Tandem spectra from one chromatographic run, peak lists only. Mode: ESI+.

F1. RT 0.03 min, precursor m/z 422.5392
131.0017 92%
149.0098 100%
167.0219 68%
297.4824 24%
317.5021 24%
318.4944 19%

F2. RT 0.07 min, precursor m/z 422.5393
131.0013 92%
149.0121 100%
167.0216 60%
276.4830 20%
338.4983 25%
376.5138 25%

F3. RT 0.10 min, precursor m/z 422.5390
131.0017 100%
149.0112 61%
167.0204 15%
413.9749 14%

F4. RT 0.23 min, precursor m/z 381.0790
129.0304 9%
134.0224 4%
138.0359 13%
149.0288 5%
150.0364 6%
155.0260 11%
156.0363 33%
161.0286 7%
162.0359 8%
163.0417 5%
165.0398 14%
171.0399 17%
173.0296 6%
191.0383 11%
192.0460 17%
193.0564 12%
200.0434 26%
201.0512 76%
202.0591 100%
203.0521 32%
205.0663 12%
221.0327 4%
223.0663 7%
239.0422 8%
265.0759 8%
381.0790 36%

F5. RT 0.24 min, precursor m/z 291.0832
98.9746 15%
107.0173 9%
111.0213 9%
119.0176 14%
120.0244 21%
128.0230 16%
129.0303 53%
134.0226 12%
138.0368 50%
146.9941 9%
147.0317 17%
150.0347 22%
155.0289 14%
156.0367 37%
158.9964 10%
161.0101 10%
165.0414 36%
171.0421 29%
189.0054 10%
192.0474 28%
193.0552 17%
200.0453 14%
201.0513 35%
202.0594 100%
219.0165 12%
221.0315 13%
239.0418 27%
257.0520 9%

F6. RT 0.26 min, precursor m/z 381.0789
129.0295 7%
138.0356 8%
146.0225 5%
150.0355 8%
155.0272 6%
156.0355 22%
162.0360 7%
164.0311 4%
165.0404 10%
170.0317 5%
171.0411 19%
183.0410 4%
191.0376 12%
192.0463 22%
193.0523 9%
200.0431 32%
201.0510 69%
202.0591 100%
203.0521 41%
205.0666 13%
239.0428 10%
257.0529 4%
381.0782 34%

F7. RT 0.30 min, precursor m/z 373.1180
127.0377 12%
129.0317 9%
138.0342 11%
139.0419 9%
145.0469 10%
148.0460 20%
156.0384 11%
157.0506 15%
162.0377 10%
163.0519 14%
173.0287 11%
183.0491 16%
184.0574 25%
185.0630 13%
191.0380 8%
192.0505 44%
193.0618 74%
194.0696 100%
195.0705 15%
200.0432 11%
201.0518 37%
202.0587 13%
223.0646 25%
239.0448 26%
241.0763 14%
257.0515 12%
265.0760 13%
281.0552 15%

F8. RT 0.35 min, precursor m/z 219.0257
98.9746 5%
104.0505 8%
113.0188 5%
123.0075 5%
128.0685 4%
130.0650 100%
132.0439 74%
147.0533 5%
156.1384 5%
157.0757 23%
158.0598 64%
173.0251 5%
174.0551 5%
175.0855 12%

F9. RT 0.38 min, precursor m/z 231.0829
70.0662 20%
96.0804 7%
114.0540 9%
114.0910 6%
142.0855 100%
143.0891 7%
149.0650 6%
203.0747 5%
229.1540 79%

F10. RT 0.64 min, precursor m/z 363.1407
86.0348 12%
107.0484 7%
131.0016 7%
150.0559 9%
183.0985 11%
185.0393 7%
193.0475 5%
203.0524 31%
207.0153 5%
231.0750 5%
232.1111 9%
233.0936 5%
260.1039 40%
278.1115 37%
279.1178 7%
304.0922 100%
305.0981 14%

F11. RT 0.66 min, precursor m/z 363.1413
86.0354 7%
97.0291 4%
127.0370 4%
150.0548 4%
176.0692 9%
177.0069 6%
178.0519 4%
183.1004 8%
185.0397 7%
203.0525 24%
205.0669 7%
207.0232 6%
232.1091 4%
260.1035 33%
278.1132 30%
279.1163 6%
304.0923 100%
305.0956 15%

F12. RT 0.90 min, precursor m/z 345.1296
111.0540 7%
126.0669 7%
132.0444 38%
134.0598 11%
149.0152 4%
150.0538 16%
151.0609 11%
158.9963 4%
183.0988 6%
185.1146 43%
194.0674 14%
202.0997 4%
231.0773 5%
232.1079 9%
242.0908 4%
243.0938 6%
257.0997 8%
259.1177 27%
260.1274 4%
277.1352 4%
284.1140 32%
285.1064 4%
302.1251 51%
303.1257 10%
327.1216 34%
328.1233 5%
345.1306 100%

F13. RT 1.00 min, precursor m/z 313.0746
98.9767 7%
100.9887 5%
131.0016 64%
137.0099 7%
149.0117 100%
167.0215 60%
175.0267 15%
177.0076 6%
185.0281 6%
193.0218 9%
203.0525 6%
211.0255 10%
221.0300 7%
223.0750 5%
239.0459 22%

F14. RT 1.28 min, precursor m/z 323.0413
113.0220 4%
116.9622 7%
134.9740 16%
142.9773 4%
144.9590 6%
146.9727 18%
148.9897 37%
149.0133 6%
150.9692 13%
158.9720 5%
159.0097 4%
162.9700 7%
162.9897 8%
163.0380 27%
164.9840 100%
165.9863 8%
167.0243 6%
174.9880 5%
177.0218 13%
187.0050 10%
191.0217 5%
205.0154 23%
206.9937 19%
207.0524 10%
219.0311 5%
229.0183 4%
231.0302 9%
261.0397 12%

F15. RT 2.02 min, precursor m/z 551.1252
135.0439 6%
145.0273 5%
163.0384 100%
164.0435 10%
273.0290 7%
405.0742 5%
411.0580 10%
429.0691 11%

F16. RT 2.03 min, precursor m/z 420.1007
117.0315 4%
130.9971 5%
135.0430 10%
145.0279 9%
163.0384 100%
164.0415 11%
231.0163 5%
273.0277 8%
411.0627 9%

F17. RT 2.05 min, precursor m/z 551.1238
135.0427 5%
163.0379 100%
164.0421 11%
273.0240 5%
411.0621 11%
429.0724 10%

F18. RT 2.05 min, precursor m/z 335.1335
101.0243 5%
113.0229 7%
117.0323 7%
131.0011 12%
131.0330 4%
135.0436 22%
143.0014 7%
145.0256 11%
149.0110 14%
159.1049 4%
163.0384 100%
164.0429 12%
167.0226 7%
169.0179 6%
203.0235 6%
231.0130 4%
249.0293 11%
267.0397 11%
285.0495 4%
291.0394 14%
309.0505 19%
327.0568 7%

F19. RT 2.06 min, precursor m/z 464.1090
135.0417 6%
145.0272 10%
163.0383 100%
164.0400 12%
249.0277 5%
273.0276 13%
303.0844 4%
309.0492 5%
391.0864 4%
393.0514 5%
411.0613 7%
429.0686 12%

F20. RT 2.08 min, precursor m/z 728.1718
163.0386 98%
164.0418 9%
355.1018 10%
374.0779 18%
375.1266 16%
377.0842 100%
378.0871 13%
411.0594 5%
429.0730 7%
585.1113 10%

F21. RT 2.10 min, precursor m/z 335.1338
113.0230 10%
117.0330 6%
131.0011 12%
131.0351 5%
135.0438 20%
145.0279 15%
146.0308 5%
149.0123 19%
161.0117 8%
163.0381 100%
164.0433 11%
165.0412 6%
166.9994 5%
167.0224 10%
169.0184 8%
189.0058 6%
237.0268 8%
267.0374 13%
273.0284 12%
285.0456 8%
291.0376 9%
305.0510 7%
309.0468 13%
323.0638 7%

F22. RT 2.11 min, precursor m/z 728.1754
163.0383 100%
164.0422 9%
355.1041 7%
374.0742 13%
375.1259 14%
377.0836 90%
378.0876 13%
411.0573 4%
429.0676 5%
551.1265 5%
585.1154 11%

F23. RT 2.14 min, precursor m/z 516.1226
135.0425 6%
145.0274 6%
163.0393 100%
164.0414 11%
213.0061 4%
231.0140 5%
267.0442 5%
273.0295 12%
341.0535 6%
393.0588 6%
411.0610 15%
429.0721 18%
430.0892 4%

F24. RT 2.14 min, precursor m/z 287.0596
85.0284 8%
97.0286 5%
98.9762 5%
117.0343 9%
123.0421 10%
124.9908 5%
131.0009 31%
135.0440 26%
143.0014 7%
145.0281 25%
149.0123 40%
161.0128 9%
163.0384 100%
164.0417 14%
167.0218 17%
170.9969 5%
179.0206 5%
217.0385 4%
219.0161 6%
245.0307 8%
249.0288 4%
263.0441 8%

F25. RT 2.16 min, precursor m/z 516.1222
117.0329 5%
135.0428 8%
145.0275 6%
145.0496 5%
163.0377 100%
164.0427 15%
249.0260 6%
273.0267 9%
309.0500 6%
359.0737 6%
411.0628 15%
429.0678 19%
430.0816 6%

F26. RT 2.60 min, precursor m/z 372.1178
131.0025 4%
135.0450 12%
141.0173 12%
145.0273 7%
149.0125 5%
159.1035 13%
163.0385 100%
164.0425 9%
177.1131 6%
195.0544 5%
199.0918 5%

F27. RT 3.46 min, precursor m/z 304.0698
97.0290 21%
102.0881 15%
107.0477 100%
137.0241 18%
149.0171 16%
153.0184 63%
169.0474 16%
201.0036 21%
202.1103 19%
225.0036 34%
229.0495 22%
243.0200 51%
257.0424 22%
261.0275 30%
285.0486 17%
295.0285 22%

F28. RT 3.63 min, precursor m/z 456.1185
85.0282 5%
97.0293 5%
107.0487 14%
127.0390 5%
145.0479 6%
169.0475 5%
238.0475 6%
243.0194 5%
247.0540 9%
275.0895 7%
313.0364 16%
331.0491 100%
332.0517 20%
349.0588 88%
350.0612 16%
373.0581 5%

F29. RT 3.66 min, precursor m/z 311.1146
97.0286 22%
107.0489 100%
109.0295 12%
120.0633 11%
126.0610 13%
131.0011 15%
149.0122 14%
166.1111 13%
167.0219 11%
169.0506 13%
175.0330 23%
175.0631 14%
175.1174 35%
184.0392 17%
184.1206 27%
193.0739 22%
203.0966 21%
206.9968 19%
219.0178 16%
221.1055 50%
225.0073 37%
237.0274 11%
238.0478 16%
239.1151 20%
239.1791 20%
243.0173 59%
261.0288 28%
295.0254 16%

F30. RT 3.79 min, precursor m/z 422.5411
116.9832 21%
123.1160 21%
131.0020 100%
149.0109 66%
167.0200 42%
170.9974 19%
177.0047 19%
202.1084 28%
393.9679 19%
420.1105 26%

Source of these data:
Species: Malus domestica
Mass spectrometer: maXis
Material: apple cider
Strain: Fuji
Extract: ethanol-water (9:1)
Method: maXis Impact HD, C18, positive
Accession: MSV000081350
